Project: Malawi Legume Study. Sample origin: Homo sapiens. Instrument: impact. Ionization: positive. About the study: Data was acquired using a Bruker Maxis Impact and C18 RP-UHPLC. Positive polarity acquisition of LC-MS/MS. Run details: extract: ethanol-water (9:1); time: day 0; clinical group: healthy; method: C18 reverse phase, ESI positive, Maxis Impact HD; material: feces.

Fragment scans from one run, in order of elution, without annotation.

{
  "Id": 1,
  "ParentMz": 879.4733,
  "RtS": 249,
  "peaks": [[145.026, 21], [173.133, 7], [175.044, 11], [177.057, 44], [178.058, 17], [180.832, 10], [291.139, 11], [308.068, 10], [311.138, 8], [314.066, 7], [325.098, 15], [351.083, 10], [368.162, 8], [434.189, 9], [439.185, 13], [440.195, 11], [441.197, 10], [457.346, 7], [462.231, 7], [507.231, 26], [508.245, 7], [509.250, 15], [513.424, 7], [527.279, 9], [559.166, 10], [589.456, 8], [617.376, 11], [631.311, 58], [632.307, 11], [634.194, 8], [650.622, 8], [703.336, 16], [704.358, 7], [735.269, 7], [877.419, 7], [879.464, 100]]
}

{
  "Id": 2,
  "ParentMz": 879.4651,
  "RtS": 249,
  "peaks": [[177.057, 21], [180.106, 9], [206.080, 6], [227.166, 7], [277.080, 6], [308.071, 6], [325.111, 7], [329.105, 6], [343.172, 6], [351.093, 5], [389.207, 6], [402.819, 5], [422.157, 6], [428.053, 7], [434.211, 8], [435.207, 6], [439.183, 16], [447.221, 6], [448.220, 8], [470.295, 7], [506.233, 25], [507.243, 29], [508.240, 20], [509.255, 6], [510.270, 7], [631.311, 45], [632.316, 32], [633.325, 7], [679.234, 6], [703.324, 13], [780.288, 6], [783.169, 6], [846.408, 6], [877.219, 6], [877.445, 6], [879.468, 100]]
}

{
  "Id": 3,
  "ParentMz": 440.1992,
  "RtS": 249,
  "peaks": [[86.098, 11], [87.040, 5], [117.032, 5], [124.074, 16], [145.028, 17], [148.074, 6], [151.078, 7], [154.083, 5], [177.055, 100], [178.060, 6], [186.032, 5], [194.121, 5], [213.015, 7], [242.089, 6], [267.172, 7], [276.725, 6], [292.071, 5], [294.207, 5], [297.005, 8], [301.154, 9], [303.176, 8], [309.039, 5], [319.180, 7], [321.099, 5], [321.161, 6], [344.125, 13], [348.707, 7], [351.078, 6], [377.694, 5], [380.024, 5], [388.208, 5], [390.221, 8], [391.223, 7], [422.246, 8], [431.233, 6], [433.247, 5]]
}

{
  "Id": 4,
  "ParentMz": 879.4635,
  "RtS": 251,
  "peaks": [[177.055, 37], [178.055, 8], [187.040, 7], [224.109, 7], [298.180, 6], [306.737, 7], [308.074, 10], [332.205, 8], [341.131, 8], [343.160, 15], [349.229, 7], [351.088, 8], [355.267, 13], [373.278, 7], [390.223, 19], [392.305, 7], [434.201, 28], [446.999, 7], [496.056, 8], [506.220, 18], [507.238, 39], [508.247, 40], [531.104, 7], [533.237, 9], [578.922, 9], [599.194, 9], [631.311, 67], [632.270, 8], [632.322, 42], [699.973, 8], [755.405, 7], [806.462, 9], [818.825, 6], [820.683, 8], [877.451, 10], [879.468, 100]]
}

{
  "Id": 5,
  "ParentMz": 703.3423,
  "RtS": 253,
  "peaks": [[155.069, 10], [203.001, 10], [218.101, 10], [229.162, 12], [283.056, 11], [290.101, 10], [293.124, 12], [309.148, 10], [322.135, 14], [343.168, 63], [370.209, 10], [381.151, 10], [396.115, 12], [408.316, 11], [409.243, 11], [410.167, 13], [414.196, 16], [415.189, 10], [448.060, 12], [449.227, 12], [453.175, 26], [454.174, 13], [455.179, 23], [456.195, 16], [456.252, 11], [466.229, 16], [550.660, 11], [578.242, 25], [579.253, 16], [581.283, 16], [591.328, 15], [596.244, 14], [597.010, 15], [641.490, 12], [644.023, 19], [703.334, 100]]
}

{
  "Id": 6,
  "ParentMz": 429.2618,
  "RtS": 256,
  "peaks": [[84.035, 6], [86.096, 5], [137.061, 5], [161.135, 5], [177.009, 6], [179.066, 6], [182.079, 5], [187.078, 5], [196.129, 4], [211.961, 6], [231.122, 6], [236.021, 6], [239.209, 9], [242.122, 10], [255.144, 4], [255.821, 6], [256.111, 7], [264.094, 5], [288.122, 10], [317.163, 4], [331.169, 5], [338.089, 5], [348.253, 4], [367.182, 5], [372.147, 5], [373.042, 5], [384.150, 5], [396.176, 4], [400.726, 5], [401.655, 6], [404.151, 5], [405.371, 6], [410.269, 7], [425.994, 4], [427.260, 4], [429.260, 100]]
}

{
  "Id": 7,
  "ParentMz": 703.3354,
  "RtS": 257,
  "peaks": [[118.086, 12], [290.106, 13], [305.887, 10], [322.137, 13], [343.177, 27], [344.163, 11], [377.651, 10], [381.146, 11], [382.152, 11], [397.084, 10], [415.182, 28], [448.223, 22], [453.167, 32], [454.179, 24], [455.188, 27], [458.218, 15], [466.169, 13], [504.172, 11], [507.236, 10], [530.013, 10], [536.281, 10], [561.272, 12], [578.246, 43], [579.257, 19], [580.265, 24], [590.264, 10], [591.323, 25], [592.323, 19], [615.795, 13], [623.482, 11], [623.919, 13], [644.026, 23], [663.786, 11], [700.342, 10], [701.346, 13], [703.336, 100]]
}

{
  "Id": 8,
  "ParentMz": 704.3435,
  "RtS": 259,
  "peaks": [[177.057, 11], [233.166, 12], [235.136, 12], [292.120, 14], [323.143, 15], [343.164, 24], [381.153, 30], [382.150, 18], [383.173, 11], [411.155, 12], [415.187, 13], [417.184, 16], [447.196, 12], [448.224, 15], [448.260, 11], [453.161, 27], [454.163, 14], [455.184, 11], [458.202, 14], [461.233, 22], [463.252, 17], [470.523, 11], [473.031, 11], [507.233, 16], [508.232, 11], [561.930, 11], [578.250, 30], [579.263, 29], [580.286, 19], [585.257, 12], [591.328, 22], [592.344, 12], [622.043, 15], [644.018, 46], [645.016, 11], [704.342, 100]]
}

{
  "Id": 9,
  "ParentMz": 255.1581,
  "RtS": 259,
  "peaks": [[95.085, 7], [107.047, 9], [110.104, 8], [126.997, 10], [135.003, 8], [135.116, 10], [139.078, 9], [140.048, 9], [148.173, 9], [153.085, 11], [162.110, 11], [167.145, 21], [171.120, 9], [173.155, 9], [176.026, 6], [179.102, 8], [193.019, 7], [193.157, 5], [195.138, 100], [196.142, 12], [196.980, 9], [200.222, 10], [206.029, 12], [217.929, 11], [221.153, 8], [234.010, 8], [246.098, 8], [247.200, 11], [250.937, 7], [251.089, 10], [251.941, 5], [255.162, 51]]
}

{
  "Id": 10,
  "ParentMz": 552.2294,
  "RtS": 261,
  "peaks": [[167.094, 5], [175.147, 4], [201.169, 9], [215.070, 5], [249.082, 4], [269.112, 7], [281.021, 5], [321.181, 4], [324.133, 7], [331.161, 5], [344.001, 5], [349.077, 5], [394.205, 5], [395.231, 36], [396.224, 10], [411.224, 9], [413.240, 72], [414.239, 11], [415.228, 6], [431.246, 44], [432.244, 8], [439.359, 4], [449.257, 8], [493.195, 32], [494.194, 12], [495.172, 6], [506.266, 5], [511.203, 38], [512.213, 7], [527.202, 5], [529.213, 100], [530.164, 9], [530.219, 42], [531.217, 22], [534.219, 6], [547.214, 7]]
}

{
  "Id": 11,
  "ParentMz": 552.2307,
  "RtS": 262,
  "peaks": [[154.930, 3], [161.134, 3], [199.049, 3], [251.098, 7], [272.999, 3], [305.141, 3], [324.153, 4], [349.061, 6], [395.227, 14], [396.232, 13], [397.267, 4], [412.220, 3], [413.235, 48], [414.241, 15], [431.246, 26], [432.249, 7], [449.254, 4], [493.198, 25], [494.199, 8], [495.238, 3], [511.199, 33], [512.210, 6], [513.205, 4], [529.214, 100], [530.218, 30], [531.212, 9], [552.223, 5]]
}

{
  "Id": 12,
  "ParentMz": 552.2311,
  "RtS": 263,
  "peaks": [[81.069, 4], [109.098, 3], [147.053, 3], [175.158, 6], [269.109, 5], [272.996, 4], [305.142, 5], [377.215, 3], [395.225, 17], [396.227, 8], [413.237, 63], [414.237, 10], [415.236, 4], [425.138, 5], [431.243, 26], [432.256, 6], [449.258, 8], [493.193, 28], [494.202, 11], [495.197, 7], [511.203, 47], [512.204, 16], [529.216, 100], [530.219, 33], [531.218, 11], [547.236, 5], [552.229, 5]]
}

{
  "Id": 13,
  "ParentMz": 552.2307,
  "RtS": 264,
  "peaks": [[147.115, 3], [163.147, 3], [323.143, 3], [357.273, 3], [395.232, 14], [396.231, 6], [413.237, 43], [414.240, 12], [431.246, 24], [432.257, 4], [449.262, 8], [493.137, 3], [493.196, 27], [511.203, 26], [512.214, 8], [529.214, 100], [530.214, 20], [531.217, 9]]
}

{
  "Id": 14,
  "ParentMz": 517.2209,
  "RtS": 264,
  "peaks": [[84.081, 3], [131.088, 4], [142.939, 100], [144.935, 5], [147.117, 3], [162.115, 3], [187.136, 4], [195.139, 4], [196.109, 5], [226.152, 7], [227.930, 4], [229.084, 4], [236.161, 3], [248.175, 4], [250.909, 5], [281.095, 6], [282.897, 4], [288.061, 3], [296.089, 3], [315.156, 4], [339.267, 5], [357.288, 4], [371.243, 4], [399.333, 4], [412.069, 3], [420.271, 4], [426.707, 3], [437.286, 5], [442.213, 4], [451.213, 3], [457.017, 3], [494.220, 4], [497.042, 6], [499.281, 3], [514.380, 5], [517.225, 44]]
}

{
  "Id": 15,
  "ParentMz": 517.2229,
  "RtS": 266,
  "peaks": [[121.102, 5], [135.118, 5], [138.089, 5], [142.938, 100], [145.104, 4], [156.064, 4], [160.950, 9], [163.146, 5], [175.154, 5], [187.099, 4], [214.085, 4], [217.012, 4], [218.196, 4], [247.021, 4], [255.989, 4], [313.178, 4], [320.173, 6], [327.176, 6], [339.240, 7], [399.321, 4], [402.309, 4], [413.204, 4], [420.363, 5], [437.238, 6], [441.246, 5], [452.082, 6], [453.266, 4], [457.192, 4], [471.360, 4], [479.216, 4], [493.207, 4], [499.253, 4], [509.268, 6], [515.304, 8], [515.382, 6], [517.225, 40]]
}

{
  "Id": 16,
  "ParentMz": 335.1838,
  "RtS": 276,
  "peaks": [[83.084, 20], [120.077, 14], [124.079, 16], [142.086, 26], [150.992, 14], [151.051, 17], [155.070, 27], [163.110, 14], [169.089, 17], [180.101, 31], [182.088, 20], [187.141, 14], [194.950, 18], [212.136, 16], [217.117, 14], [224.067, 19], [237.028, 15], [242.078, 15], [256.068, 27], [258.116, 14], [274.124, 26], [277.126, 20], [287.154, 20], [289.095, 20], [290.146, 20], [291.159, 23], [298.065, 18], [301.116, 17], [303.175, 19], [304.040, 22], [314.203, 17], [316.144, 27], [317.143, 17], [320.057, 14], [333.131, 20], [335.183, 100]]
}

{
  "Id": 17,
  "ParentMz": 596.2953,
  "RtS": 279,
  "peaks": [[124.077, 12], [138.094, 4], [140.068, 5], [147.040, 5], [164.072, 9], [180.102, 96], [181.105, 26], [211.124, 7], [301.152, 6], [303.172, 100], [304.174, 19], [343.169, 20], [344.172, 17], [345.174, 11], [365.331, 5], [379.148, 4], [391.216, 4], [468.246, 21], [469.255, 7], [470.252, 6], [476.318, 4], [511.206, 6], [513.246, 4], [519.242, 5], [537.635, 4], [538.102, 4], [555.269, 58], [556.277, 22], [557.262, 4], [573.276, 82], [574.280, 31], [575.286, 10], [576.273, 4], [591.296, 8], [593.328, 29], [594.343, 14]]
}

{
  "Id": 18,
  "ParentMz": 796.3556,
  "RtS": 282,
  "peaks": [[180.102, 21], [258.131, 5], [316.150, 5], [323.111, 16], [324.105, 7], [339.127, 6], [344.176, 6], [348.213, 5], [348.964, 6], [384.171, 5], [403.137, 8], [407.258, 7], [429.168, 8], [443.182, 11], [445.189, 8], [458.200, 6], [459.223, 9], [462.914, 6], [484.185, 9], [490.204, 6], [502.197, 46], [503.191, 15], [504.206, 12], [523.285, 5], [538.839, 5], [609.286, 6], [627.284, 22], [628.287, 23], [653.272, 6], [655.324, 6], [658.184, 5], [671.270, 29], [672.283, 19], [678.378, 7], [793.504, 5], [796.357, 100]]
}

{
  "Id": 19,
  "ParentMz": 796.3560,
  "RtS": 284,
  "peaks": [[133.100, 9], [134.100, 9], [136.040, 11], [147.046, 12], [180.103, 66], [181.099, 14], [239.115, 10], [289.152, 14], [303.160, 11], [304.128, 9], [323.106, 14], [343.170, 9], [345.154, 9], [416.235, 11], [429.167, 9], [442.177, 19], [443.186, 9], [458.206, 21], [461.692, 9], [462.206, 8], [476.667, 10], [484.189, 8], [502.202, 53], [503.200, 31], [528.193, 9], [534.182, 10], [538.519, 14], [541.501, 9], [627.283, 55], [628.288, 27], [644.433, 12], [671.268, 55], [672.280, 20], [677.235, 10], [716.632, 11], [796.354, 100]]
}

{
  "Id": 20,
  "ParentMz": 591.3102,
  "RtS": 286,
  "peaks": [[147.122, 4], [164.070, 4], [180.102, 10], [181.105, 6], [212.127, 3], [299.146, 5], [303.171, 17], [343.167, 100], [344.169, 22], [345.170, 6], [346.191, 6], [392.206, 5], [464.214, 4], [465.222, 13], [466.231, 7], [467.229, 5], [468.250, 5], [588.301, 6], [589.300, 16], [591.318, 43]]
}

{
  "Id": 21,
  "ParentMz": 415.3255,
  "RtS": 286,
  "peaks": [[94.021, 6], [97.067, 7], [97.102, 6], [130.064, 100], [148.073, 7], [159.113, 11], [160.110, 8], [177.097, 6], [195.006, 6], [226.123, 9], [229.131, 15], [229.196, 7], [242.138, 6], [256.993, 8], [259.055, 5], [273.213, 9], [284.073, 7], [289.092, 14], [289.153, 96], [301.096, 10], [301.156, 27], [315.210, 7], [326.260, 6], [328.173, 7], [339.112, 6], [340.231, 8], [353.145, 6], [357.274, 5], [381.316, 18], [390.123, 6], [393.013, 7], [396.317, 9], [397.318, 8], [401.165, 9], [413.106, 6], [413.314, 7]]
}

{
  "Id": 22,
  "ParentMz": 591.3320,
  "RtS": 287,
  "peaks": [[164.072, 11], [180.102, 14], [196.098, 7], [214.975, 3], [225.146, 4], [231.073, 3], [235.130, 4], [271.113, 4], [283.144, 7], [301.153, 7], [302.156, 4], [303.169, 17], [304.176, 8], [333.190, 6], [342.193, 4], [343.166, 100], [344.171, 23], [345.178, 4], [346.189, 11], [405.204, 5], [406.213, 4], [418.228, 3], [421.241, 4], [438.204, 3], [465.224, 9], [466.242, 9], [467.238, 9], [468.256, 7], [501.465, 3], [511.208, 3], [529.689, 3], [557.240, 3], [565.158, 3], [588.284, 5], [589.310, 12]]
}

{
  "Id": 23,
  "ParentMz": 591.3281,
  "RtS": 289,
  "peaks": [[163.154, 3], [166.091, 3], [180.101, 13], [211.125, 8], [225.138, 4], [251.122, 4], [269.128, 4], [284.149, 4], [300.138, 6], [303.171, 9], [304.184, 6], [337.025, 3], [343.111, 4], [343.166, 100], [344.172, 22], [346.186, 4], [406.214, 3], [464.222, 9], [465.223, 5], [466.233, 10], [467.248, 6], [468.250, 5], [589.247, 4], [589.302, 20]]
}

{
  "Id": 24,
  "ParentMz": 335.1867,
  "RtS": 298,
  "peaks": [[99.987, 54], [117.997, 77], [137.067, 59], [158.923, 49], [158.964, 74], [166.083, 87], [197.088, 69], [212.065, 49], [217.032, 77], [224.060, 69], [245.963, 97], [257.159, 67], [269.033, 41], [273.100, 59], [289.927, 54], [293.148, 59], [297.124, 64], [312.710, 72], [315.132, 56], [317.188, 72], [318.221, 62], [323.129, 62], [323.170, 100], [324.136, 51], [324.655, 77], [325.040, 97], [332.954, 79], [333.171, 56]]
}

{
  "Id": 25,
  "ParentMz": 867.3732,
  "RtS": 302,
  "peaks": [[437.192, 7], [453.167, 100], [454.169, 25], [455.170, 10], [456.174, 4]]
}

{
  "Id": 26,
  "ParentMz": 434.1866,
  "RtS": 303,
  "peaks": [[83.047, 3], [107.085, 3], [111.044, 3], [119.086, 100], [120.088, 15], [129.057, 5], [133.098, 4], [135.079, 24], [136.083, 4], [153.028, 3], [156.080, 7], [161.011, 3], [166.039, 4], [175.045, 5], [203.023, 5], [233.073, 10], [236.089, 3], [242.079, 3], [251.017, 4], [251.068, 3], [281.140, 16], [300.079, 3], [300.115, 46], [303.122, 5], [309.119, 3], [367.153, 36], [367.653, 14], [368.156, 3], [415.210, 24], [416.213, 8], [434.184, 12]]
}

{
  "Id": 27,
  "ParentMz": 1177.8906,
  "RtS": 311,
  "peaks": [[339.270, 3], [357.280, 100], [358.283, 26], [359.287, 4], [375.290, 11], [785.595, 30], [786.598, 17], [787.604, 5]]
}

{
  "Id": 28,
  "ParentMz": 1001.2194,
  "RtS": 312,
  "peaks": [[175.149, 4], [275.204, 4], [357.280, 100], [358.283, 35], [359.288, 5], [415.282, 41], [416.288, 11], [431.250, 13], [432.250, 4], [433.294, 14], [434.298, 4], [449.260, 42], [450.262, 11], [451.264, 4], [467.271, 11], [599.413, 6], [611.431, 21], [611.941, 15], [612.448, 7], [786.559, 8], [787.067, 10], [787.521, 8], [787.569, 6], [788.531, 6], [795.569, 12], [796.067, 19], [796.565, 16], [797.069, 6], [804.569, 17], [805.071, 32], [805.549, 15], [806.079, 8], [806.539, 6], [824.546, 4], [841.551, 10], [842.555, 5]]
}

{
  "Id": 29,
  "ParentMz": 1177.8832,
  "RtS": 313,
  "peaks": [[247.165, 4], [357.279, 100], [358.285, 21], [375.289, 16], [785.596, 39], [786.593, 21], [787.608, 5]]
}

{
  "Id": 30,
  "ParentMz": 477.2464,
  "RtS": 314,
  "peaks": [[97.101, 5], [99.989, 5], [138.972, 5], [151.077, 5], [181.092, 5], [211.153, 5], [215.029, 5], [218.985, 4], [232.042, 4], [245.107, 7], [284.063, 4], [292.870, 5], [305.074, 4], [355.201, 10], [357.282, 11], [365.011, 4], [365.165, 6], [378.103, 5], [395.239, 7], [409.039, 7], [413.237, 8], [422.270, 5], [430.130, 5], [431.215, 7], [431.252, 19], [432.197, 4], [432.249, 9], [433.268, 8], [434.775, 4], [449.256, 100], [450.264, 21], [450.659, 4], [461.236, 6], [467.173, 5], [467.270, 16], [468.257, 4]]
}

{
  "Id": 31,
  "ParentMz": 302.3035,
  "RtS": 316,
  "peaks": [[75.055, 5], [95.084, 6], [106.086, 7], [119.079, 9], [121.071, 8], [127.111, 7], [137.054, 10], [142.088, 8], [156.062, 12], [173.019, 6], [195.031, 7], [204.937, 6], [212.205, 6], [229.156, 12], [253.103, 5], [260.974, 6], [261.000, 6], [263.891, 7], [279.905, 6], [284.301, 5], [300.287, 16], [302.305, 100]]
}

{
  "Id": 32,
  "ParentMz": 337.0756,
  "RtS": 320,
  "peaks": [[135.994, 62], [152.023, 55], [158.999, 69], [215.942, 57], [231.838, 40], [236.043, 52], [249.192, 50], [254.914, 48], [266.142, 62], [270.994, 52], [271.143, 55], [283.177, 52], [286.854, 40], [288.199, 74], [291.027, 38], [307.043, 55], [315.745, 57], [318.134, 55], [319.182, 57], [320.183, 95], [322.011, 62], [324.125, 100], [330.191, 74], [333.152, 48], [335.224, 40], [335.256, 55]]
}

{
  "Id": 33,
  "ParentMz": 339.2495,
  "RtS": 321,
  "peaks": [[99.991, 10], [123.081, 7], [171.101, 6], [192.168, 11], [200.911, 7], [201.165, 7], [209.106, 7], [209.159, 8], [211.098, 8], [227.028, 5], [229.087, 5], [229.114, 10], [242.027, 5], [245.033, 7], [247.122, 15], [265.129, 30], [266.100, 5], [270.143, 6], [275.119, 9], [275.204, 7], [281.259, 8], [283.112, 12], [288.156, 13], [303.076, 11], [309.178, 9], [315.076, 8], [316.111, 7], [318.177, 8], [323.228, 5], [325.116, 8], [326.975, 7], [335.045, 5], [336.012, 7], [337.105, 100], [337.229, 7], [339.254, 72]]
}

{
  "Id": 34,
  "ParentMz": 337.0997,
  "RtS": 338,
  "peaks": [[120.079, 6], [158.084, 6], [177.114, 6], [190.957, 5], [215.992, 4], [223.064, 7], [233.130, 4], [243.090, 6], [254.114, 6], [257.952, 4], [276.057, 7], [287.184, 4], [295.224, 6], [295.915, 5], [303.277, 5], [307.189, 5], [312.908, 5], [318.183, 4], [330.929, 4], [332.028, 5], [335.197, 11], [337.105, 100]]
}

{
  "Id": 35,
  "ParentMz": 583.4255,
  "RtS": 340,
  "peaks": [[293.179, 15], [294.179, 4], [311.190, 69], [312.196, 9], [313.192, 4], [329.200, 78], [330.204, 12], [347.211, 54], [348.217, 14], [583.427, 100]]
}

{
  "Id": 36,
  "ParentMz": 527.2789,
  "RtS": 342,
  "peaks": [[88.038, 10], [106.047, 9], [140.003, 7], [142.894, 8], [142.938, 100], [144.928, 9], [160.946, 7], [176.113, 6], [184.076, 11], [204.975, 6], [207.186, 9], [236.996, 6], [254.189, 6], [264.899, 6], [295.021, 6], [304.866, 6], [311.113, 7], [336.028, 5], [339.295, 6], [341.303, 26], [348.184, 6], [370.144, 8], [410.176, 8], [427.365, 6], [431.991, 10], [434.521, 8], [447.970, 6], [450.122, 8], [474.516, 7], [478.212, 8], [482.259, 5], [486.117, 8], [495.540, 9], [506.286, 6], [524.373, 13], [527.284, 24]]
}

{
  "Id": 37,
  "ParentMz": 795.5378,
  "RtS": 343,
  "peaks": [[133.103, 3], [173.043, 5], [180.101, 5], [212.944, 4], [233.037, 5], [245.036, 3], [246.971, 4], [249.004, 6], [281.140, 7], [286.139, 4], [294.873, 4], [301.151, 11], [303.172, 4], [346.858, 5], [355.219, 4], [367.324, 3], [371.930, 3], [386.355, 4], [389.016, 5], [390.884, 6], [427.158, 4], [435.000, 3], [464.074, 4], [480.263, 4], [494.770, 6], [538.469, 4], [551.029, 4], [605.043, 4], [624.225, 4], [639.401, 4], [677.311, 4], [713.046, 4], [760.995, 6], [778.301, 4], [787.960, 4], [795.546, 100]]
}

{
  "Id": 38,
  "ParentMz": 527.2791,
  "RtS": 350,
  "peaks": [[95.087, 7], [106.058, 11], [120.059, 7], [142.027, 12], [142.909, 11], [142.939, 100], [144.938, 5], [160.864, 6], [160.932, 11], [160.950, 30], [172.947, 5], [184.076, 9], [196.940, 8], [210.888, 4], [239.038, 5], [261.061, 6], [272.118, 7], [280.931, 7], [285.220, 4], [287.070, 6], [323.267, 7], [336.216, 7], [339.287, 4], [341.307, 16], [354.276, 5], [359.086, 5], [421.270, 5], [449.214, 6], [450.230, 5], [453.173, 5], [462.322, 5], [463.929, 10], [478.236, 5], [486.132, 5], [492.261, 5], [527.274, 25]]
}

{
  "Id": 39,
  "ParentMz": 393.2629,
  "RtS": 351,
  "peaks": [[83.059, 24], [110.071, 100], [121.064, 12], [126.022, 10], [136.993, 13], [153.038, 15], [156.076, 79], [158.085, 13], [165.120, 13], [173.106, 12], [185.072, 13], [189.165, 11], [212.103, 14], [228.909, 10], [245.162, 12], [253.066, 10], [265.909, 17], [271.110, 19], [273.950, 11], [277.954, 12], [312.005, 11], [317.120, 13], [326.273, 10], [337.104, 13], [345.195, 37], [345.289, 15], [350.196, 14], [354.187, 12], [371.081, 14], [371.980, 12], [373.240, 10], [374.271, 16], [376.255, 12], [376.291, 15], [386.907, 16], [393.267, 29]]
}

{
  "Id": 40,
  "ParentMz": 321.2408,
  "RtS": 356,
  "peaks": [[96.090, 7], [193.149, 5], [203.021, 4], [204.999, 5], [209.158, 6], [213.130, 5], [224.090, 5], [233.087, 9], [245.221, 5], [250.940, 7], [305.289, 5], [309.146, 6], [319.195, 7], [319.287, 3], [321.239, 100]]
}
